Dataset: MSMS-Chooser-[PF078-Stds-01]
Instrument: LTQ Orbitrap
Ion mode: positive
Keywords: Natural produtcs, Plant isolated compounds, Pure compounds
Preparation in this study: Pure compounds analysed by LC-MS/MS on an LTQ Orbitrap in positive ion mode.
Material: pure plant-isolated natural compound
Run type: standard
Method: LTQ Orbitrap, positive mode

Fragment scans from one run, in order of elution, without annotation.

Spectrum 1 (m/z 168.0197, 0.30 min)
61.0112 24;
62.0191 10;
62.9905 65;
78.0137 100;
79.0215 39;
80.0095 7;
99.0112 11;
108.0163 75;
114.9859 17;
123.9912 15;
129.0125 13;
131.0067 8;
134.9197 6;
134.9558 49;
138.0179 42;
144.9875 26;
150.9508 44;
152.9664 22

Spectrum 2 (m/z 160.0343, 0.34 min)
65.9940 5;
79.0216 74;
80.0208 21;
80.0250 64;
81.0173 100;
82.0206 64

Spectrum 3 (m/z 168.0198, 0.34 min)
61.0113 21;
62.0191 9;
62.9905 68;
72.9375 5;
78.0138 100;
79.0215 38;
80.0095 7;
99.0112 8;
108.0164 43;
114.9860 17;
123.9912 13;
129.0127 7;
134.9193 6;
134.9559 43;
138.0180 23;
144.9876 24;
150.9508 38;
152.9664 23

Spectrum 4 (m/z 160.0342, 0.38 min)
63.9983 4;
65.9941 4;
79.0216 73;
80.0208 21;
80.0250 66;
81.0174 100;
82.0206 62

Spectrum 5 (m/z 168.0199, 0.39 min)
61.0113 22;
62.0190 10;
62.9905 66;
78.0138 100;
79.0215 36;
80.0096 7;
99.0110 7;
108.0164 41;
114.9859 15;
123.9912 14;
129.0125 9;
131.0065 5;
134.9194 6;
134.9558 45;
138.0179 20;
144.9875 20;
150.9508 41;
152.9664 23

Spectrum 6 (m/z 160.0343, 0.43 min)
65.9941 5;
79.0216 74;
80.0208 21;
80.0249 64;
81.0173 100;
82.0206 63

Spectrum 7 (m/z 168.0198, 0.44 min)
61.0112 22;
62.0191 11;
62.9905 65;
78.0137 100;
79.0215 37;
80.0095 8;
99.0110 7;
108.0163 38;
114.9859 16;
123.9912 17;
129.0124 8;
134.9196 7;
134.9558 46;
138.0178 22;
144.9876 21;
145.9854 6;
150.9508 44;
152.9663 25

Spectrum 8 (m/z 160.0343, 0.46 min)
65.9941 5;
79.0216 70;
80.0208 21;
80.0249 59;
81.0173 100;
82.0206 61

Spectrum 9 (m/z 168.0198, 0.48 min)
61.0112 21;
62.0191 9;
62.9905 65;
78.0137 100;
79.0215 38;
80.0095 6;
90.9478 5;
99.0111 5;
108.0163 33;
114.9860 19;
123.9913 13;
129.0125 7;
134.9558 44;
138.0179 19;
144.9876 22;
145.9852 5;
150.9508 40;
152.9663 23

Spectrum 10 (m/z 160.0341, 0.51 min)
65.9941 5;
79.0216 74;
80.0208 21;
80.0249 64;
81.0173 100;
82.0206 62

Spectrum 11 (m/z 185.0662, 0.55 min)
62.0191 9;
62.9905 7;
65.0061 72;
78.0138 23;
79.0216 24;
101.0168 13;
107.0524 100;
115.9844 4;
123.9912 5;
124.9911 14;
127.0323 10;
145.9873 8;
153.9591 10;
154.9932 5;
168.9612 5

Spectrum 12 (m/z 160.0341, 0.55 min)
65.9940 5;
79.0215 77;
80.0208 19;
80.0249 65;
81.0173 100;
82.0206 65

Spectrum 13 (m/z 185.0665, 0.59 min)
65.0062 31;
78.0139 5;
79.0217 11;
107.0526 100

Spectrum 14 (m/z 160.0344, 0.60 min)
65.9941 4;
79.0217 74;
80.0210 20;
80.0251 65;
81.0175 100;
82.0208 66

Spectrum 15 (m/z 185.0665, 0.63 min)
62.0191 4;
62.9906 4;
65.0062 26;
78.0139 13;
79.0217 18;
107.0526 100;
124.9915 9;
145.9871 8;
153.9595 7;
154.9936 4

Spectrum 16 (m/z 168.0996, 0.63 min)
61.0114 19;
62.0192 11;
62.9906 58;
78.0139 100;
79.0217 34;
80.0097 6;
99.0115 6;
108.0166 34;
114.9861 18;
123.9914 13;
134.9200 6;
134.9562 41;
138.0181 18;
144.9879 21;
145.9857 6;
150.9511 39;
152.9666 24;
168.0996 13

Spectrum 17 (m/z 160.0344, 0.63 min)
65.9941 4;
79.0216 71;
80.0209 22;
80.0250 61;
81.0174 100;
82.0207 62

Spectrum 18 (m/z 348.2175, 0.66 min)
50.8972 2;
58.0658 3;
62.0191 2;
179.9543 3;
209.9639 5;
210.9503 5;
211.7700 2;
269.9688 4;
270.9555 3;
330.2407 14;
332.7455 2;
348.2159 100

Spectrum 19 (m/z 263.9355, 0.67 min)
50.9741 5;
79.0215 12;
101.0031 100;
104.8962 7;
156.9605 7;
158.9534 23;
181.9011 8;
185.9199 9;
201.8435 7;
203.9305 19

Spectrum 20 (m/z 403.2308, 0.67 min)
51.0294 5;
60.9357 5;
112.8673 6;
220.9056 8;
237.9082 19;
264.8729 8;
265.9023 15;
324.8787 7;
325.9075 18;
343.2098 15;
372.3375 6;
403.2301 100

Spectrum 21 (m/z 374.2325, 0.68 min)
146.9834 3;
164.0997 3;
177.8652 4;
195.8750 8;
213.8862 5;
225.8861 34;
254.8899 4;
254.9305 3;
280.1778 3;
295.8739 3;
313.8838 23;
328.9520 3;
356.2214 3;
374.2331 100

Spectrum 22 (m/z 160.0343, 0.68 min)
79.0218 73;
80.0211 21;
80.0252 64;
81.0176 100;
82.0209 63

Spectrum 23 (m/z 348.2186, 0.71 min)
58.0660 6;
62.0195 3;
74.9750 2;
92.0042 3;
93.9503 3;
179.8933 4;
209.9645 4;
210.9513 8;
228.9608 3;
269.9661 3;
270.9545 4;
312.2317 6;
330.2053 6;
330.2424 51;
348.2161 100

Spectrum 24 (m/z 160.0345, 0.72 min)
79.0217 72;
80.0210 23;
80.0251 61;
81.0175 100;
82.0208 62

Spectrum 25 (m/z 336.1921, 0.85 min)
101.9499 13;
139.0853 4;
164.8798 3;
179.9635 11;
196.9564 9;
197.9740 26;
215.9845 9;
257.9771 10;
336.1924 100

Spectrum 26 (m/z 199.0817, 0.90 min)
57.0705 37;
65.0061 17;
79.0216 4;
121.0679 100

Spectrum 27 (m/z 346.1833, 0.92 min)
58.0657 3;
327.0857 2;
328.2267 54;
346.1841 100

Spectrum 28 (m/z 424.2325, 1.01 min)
73.9676 22;
135.1592 23;
342.1662 29;
374.1965 71;
392.2425 38;
406.2158 100;
406.2652 40

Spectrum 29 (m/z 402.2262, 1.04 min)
342.2401 100;
402.2218 35

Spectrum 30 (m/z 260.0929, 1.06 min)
124.0508 23;
139.0742 96;
165.0532 6;
182.0796 100

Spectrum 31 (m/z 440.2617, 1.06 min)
69.0785 5;
89.9994 5;
101.0026 6;
153.0686 6;
201.8447 6;
319.8653 5;
376.2092 22;
408.2341 11;
440.2603 100

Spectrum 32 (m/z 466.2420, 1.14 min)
84.8711 18;
100.8891 21;
123.0426 33;
130.1117 27;
191.8060 22;
206.1790 23;
221.1772 22;
296.0522 25;
416.2066 100;
423.7474 22;
463.4717 30

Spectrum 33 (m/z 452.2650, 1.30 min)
217.0979 4;
360.2191 5;
370.2378 9;
402.2248 7;
434.2505 25;
452.2606 100

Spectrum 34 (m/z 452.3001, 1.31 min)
71.0501 8;
201.9400 7;
267.2567 9;
370.2378 11;
434.2512 19;
452.3051 100

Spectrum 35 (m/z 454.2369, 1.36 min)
58.0660 12;
76.0606 8;
140.8272 8;
154.1228 9;
404.2417 23;
410.3888 7;
436.2215 100;
436.2694 20;
454.2346 62

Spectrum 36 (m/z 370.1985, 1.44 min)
84.9594 8;
158.9258 11;
186.9207 13;
204.9323 10;
214.9159 14;
232.9260 57;
250.9368 43;
292.9296 18;
310.1776 8;
370.1984 100

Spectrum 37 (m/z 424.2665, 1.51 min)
50.9872 5;
87.9743 6;
92.0038 9;
360.2146 12;
392.2405 12;
394.1997 17;
424.2672 100

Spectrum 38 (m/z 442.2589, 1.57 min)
72.0812 5;
76.1082 5;
77.9956 5;
92.0051 9;
220.7971 6;
384.2162 24;
391.1455 6;
424.2448 7;
442.2578 100

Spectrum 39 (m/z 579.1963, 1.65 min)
58.0657 13;
64.0698 4;
222.0721 5;
296.2352 6;
298.2160 9;
323.2237 6;
324.2316 47;
341.2335 24;
383.2440 24;
384.2518 10;
501.1801 100

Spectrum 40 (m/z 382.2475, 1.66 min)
122.8694 3;
313.2015 5;
330.2056 9;
350.2203 4;
366.2348 21;
366.7363 12;
382.2480 100

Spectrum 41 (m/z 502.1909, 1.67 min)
58.0658 5;
68.8815 4;
92.0045 9;
114.0003 5;
185.0297 4;
192.9706 5;
330.0444 4;
342.2417 20;
382.2344 5;
384.2522 11;
424.2451 27;
456.1773 5;
475.5280 5;
502.1925 100

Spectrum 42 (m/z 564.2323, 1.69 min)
324.2326 6;
342.2425 100;
486.2149 16;
504.2231 13;
564.2292 5

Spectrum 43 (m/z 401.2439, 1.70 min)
384.2528 100;
401.2468 12

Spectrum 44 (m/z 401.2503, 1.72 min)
324.2330 5;
383.2372 9;
384.2529 100;
401.2488 60

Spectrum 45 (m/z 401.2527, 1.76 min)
56.0500 3;
383.2361 6;
384.2522 78;
401.2504 100

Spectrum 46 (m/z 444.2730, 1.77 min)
85.9993 4;
126.0071 4;
288.9349 5;
301.2589 5;
384.2518 100;
388.9255 5;
426.1822 28;
444.2747 98

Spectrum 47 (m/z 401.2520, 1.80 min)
58.0657 2;
108.9863 2;
203.9338 2;
313.1956 3;
344.9272 3;
383.2332 5;
384.2522 46;
392.2510 4;
401.2501 100

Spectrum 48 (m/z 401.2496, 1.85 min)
58.0653 3;
89.0593 3;
92.0034 3;
200.1073 3;
324.2278 4;
384.2505 61;
401.2490 100

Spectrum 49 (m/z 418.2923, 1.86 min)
58.0655 100;
400.2437 14;
400.2861 59

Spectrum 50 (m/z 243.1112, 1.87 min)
70.0652 6;
84.9595 51;
86.9557 6;
98.0595 100;
102.9697 5;
126.0541 33;
162.9727 12;
164.9678 13;
180.9826 21;
182.9777 21;
198.9937 5;
243.1107 8

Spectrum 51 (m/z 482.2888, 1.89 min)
111.0796 13;
115.9254 4;
189.8398 4;
230.2383 5;
482.2870 100

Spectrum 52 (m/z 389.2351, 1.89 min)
92.0045 9;
131.0845 10;
158.1024 7;
159.1153 6;
201.1082 7;
208.1190 7;
250.1652 11;
265.1771 9;
292.1702 9;
293.1713 37;
311.1798 10;
311.2150 7;
350.2214 20;
350.7210 14;
371.2044 23;
380.2303 100;
380.7317 47;
389.2336 55

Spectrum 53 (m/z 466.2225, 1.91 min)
105.0697 4;
176.1054 5;
249.1624 8;
264.1725 5;
282.1831 4;
292.1677 29;
310.1776 8;
370.1978 16;
388.2090 100

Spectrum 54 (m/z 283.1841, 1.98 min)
69.9018 5;
70.0652 33;
93.0985 6;
144.1013 15;
162.1113 100;
206.1723 7;
238.0276 7;
283.1844 99

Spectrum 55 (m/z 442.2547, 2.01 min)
52.9360 5;
278.9515 6;
359.8540 7;
382.2342 63;
424.1737 8;
442.2545 100

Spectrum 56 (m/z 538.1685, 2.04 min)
386.2290 3;
482.1826 5;
484.1815 10;
520.1564 47;
538.1678 100

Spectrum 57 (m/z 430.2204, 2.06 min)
58.0656 4;
205.1020 5;
207.1169 4;
221.1321 7;
247.1466 22;
265.1591 10;
292.1696 7;
306.1844 4;
310.1804 6;
352.1904 11;
352.2278 8;
366.2410 100;
370.2028 13;
384.2533 20;
388.0395 5;
412.2478 49

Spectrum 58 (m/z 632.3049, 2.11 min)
53.0399 3;
66.9736 3;
105.0334 32;
268.2206 4;
389.7136 4;
540.2529 17;
585.5612 4;
632.3046 100

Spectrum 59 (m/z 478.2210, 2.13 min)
92.0036 5;
249.1630 6;
294.1864 6;
322.1793 8;
372.2172 4;
400.2109 100;
424.1792 17;
460.1559 72

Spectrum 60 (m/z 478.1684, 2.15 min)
92.0038 5;
249.1641 5;
277.1585 5;
294.1856 9;
322.1804 6;
372.2189 6;
400.2120 100;
424.1811 11;
460.1571 53;
478.1683 89

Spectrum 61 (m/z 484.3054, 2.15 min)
61.0551 6;
78.0900 6;
83.9415 9;
128.9107 7;
296.9872 7;
333.7888 8;
356.2220 16;
384.2164 44;
427.6679 12;
461.8380 8;
466.2165 64;
484.3050 100

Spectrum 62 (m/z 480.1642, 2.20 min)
58.0657 10;
97.8858 6;
175.0388 6;
189.9044 6;
335.2002 6;
426.5020 7;
439.2245 10;
462.1532 17;
480.1645 100

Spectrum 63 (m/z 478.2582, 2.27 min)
111.1040 4;
209.2678 4;
326.2112 38;
400.2109 19;
478.2570 100

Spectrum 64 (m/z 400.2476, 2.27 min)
92.0105 5;
157.0892 3;
160.8847 3;
169.0995 3;
181.1018 5;
218.1086 3;
219.1161 3;
233.1322 3;
259.1493 3;
282.1364 3;
284.1648 3;
294.1845 15;
299.6925 3;
322.1796 8;
340.1917 4;
373.0056 3;
400.2487 100

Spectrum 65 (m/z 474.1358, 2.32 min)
57.0300 2;
89.9020 2;
112.8628 2;
220.2184 2;
438.1581 10;
474.1351 100

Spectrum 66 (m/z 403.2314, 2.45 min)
58.0657 11;
67.0628 8;
148.1372 9;
200.0942 10;
209.0675 9;
220.0342 9;
362.7740 14;
385.2182 12;
385.2580 100

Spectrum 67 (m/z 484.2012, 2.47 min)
67.9853 4;
72.0808 4;
79.0470 4;
84.9544 5;
197.8513 5;
263.0029 6;
406.1694 14;
424.1817 10;
465.7934 6;
466.1924 14;
484.2034 100

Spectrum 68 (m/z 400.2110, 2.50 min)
57.0827 22;
86.8986 23;
92.0113 34;
102.9151 26;
111.1430 24;
115.0140 24;
254.1462 37;
294.1839 48;
304.1662 32;
316.9637 31;
352.2073 44;
358.2359 41;
361.2133 100;
361.7153 75;
391.2277 35

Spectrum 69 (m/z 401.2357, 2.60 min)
99.9560 56;
105.0693 55;
118.9102 53;
127.0547 52;
149.0812 62;
181.1005 74;
236.2471 63;
280.0544 59;
353.2177 100;
362.7196 99;
392.2310 93

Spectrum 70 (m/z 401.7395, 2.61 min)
58.0657 4;
362.2213 7;
384.2523 100;
401.7372 8

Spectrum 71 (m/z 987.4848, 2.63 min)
105.0335 18;
140.8331 5;
630.2889 34;
987.4820 100

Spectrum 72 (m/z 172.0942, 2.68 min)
71.9297 7;
84.8866 3;
89.9397 19;
94.0323 20;
107.9505 17;
122.0188 8;
125.9608 11;
128.9504 4;
130.9659 23;
148.9767 64;
150.0137 16;
172.0939 100

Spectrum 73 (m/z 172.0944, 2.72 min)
71.9295 4;
89.9401 24;
94.0322 19;
107.9502 16;
116.0422 4;
122.0189 13;
124.8485 4;
125.9609 11;
130.9660 34;
132.0033 4;
148.9767 84;
149.9400 5;
149.9806 4;
150.0141 26;
172.0940 100

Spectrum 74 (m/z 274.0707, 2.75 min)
55.9349 8;
61.0112 13;
62.0189 7;
71.9300 10;
90.9478 12;
105.9168 26;
117.9165 11;
118.9247 29;
133.9483 14;
135.9277 14;
151.9588 37;
195.9479 84;
196.0627 7;
213.9588 39;
225.2059 6;
259.0467 44;
266.7639 8;
274.0700 100
